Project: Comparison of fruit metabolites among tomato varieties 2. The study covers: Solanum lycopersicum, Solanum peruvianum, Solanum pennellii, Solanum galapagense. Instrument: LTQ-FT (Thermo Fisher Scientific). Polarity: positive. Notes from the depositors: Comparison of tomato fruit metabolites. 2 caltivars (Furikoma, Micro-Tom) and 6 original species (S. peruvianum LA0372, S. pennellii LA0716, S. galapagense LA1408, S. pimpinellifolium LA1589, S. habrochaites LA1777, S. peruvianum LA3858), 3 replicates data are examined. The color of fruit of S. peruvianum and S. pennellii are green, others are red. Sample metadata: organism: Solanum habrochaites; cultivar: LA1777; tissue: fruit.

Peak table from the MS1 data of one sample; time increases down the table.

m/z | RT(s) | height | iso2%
621.196 | 1076 | 1.4e4 | -
142.098 | 1077 | 4.1e4 | -
374.143 | 1077 | 3.0e4 | -
617.236 | 1079 | 3.9e4 | -
629.258 | 1079 | 2.7e4 | -
423.151 | 1079 | 2.3e4 | -
470.229 | 1079 | 2.0e4 | -
357.118 | 1079 | 1.9e4 | -
500.177 | 1080 | 1.7e4 | -
391.285 | 1080 | 9.7e3 | -
447.158 | 1080 | 8.5e3 | -
593.282 | 1082 | 6.7e4 | -
730.258 | 1082 | 5.3e4 | -
492.187 | 1082 | 4.3e4 | -
357.119 | 1082 | 3.3e4 | -
965.397 | 1082 | 3.0e4 | -
988.471 | 1082 | 2.2e4 | -
447.144 | 1082 | 2.1e4 | -
525.219 | 1082 | 1.8e4 | -
431.223 | 1082 | 1.8e4 | -
543.228 | 1084 | 5.8e4 | -
142.098 | 1084 | 5.5e4 | -
377.042 | 1084 | 5.3e4 | -
683.220 | 1084 | 2.6e4 | -
327.107 | 1084 | 2.0e4 | -
253.120 | 1085 | 4.5e4 | -
568.204 | 1085 | 2.8e4 | -
636.234 | 1085 | 1.9e4 | -
653.209 | 1087 | 7.8e4 | -
344.134 | 1087 | 4.8e4 | -
415.119 | 1087 | 3.0e4 | -
491.213 | 1091 | 4.8e4 | -
340.140 | 1091 | 3.5e4 | -
593.272 | 1091 | 1.2e4 | -
493.219 | 1093 | 1.8e4 | -
388.179 | 1093 | 1.3e4 | -
261.133 | 1094 | 5.0e4 | -
383.192 | 1094 | 4.9e4 | -
249.206 | 1094 | 3.2e4 | -
818.414 | 1094 | 1.2e4 | -
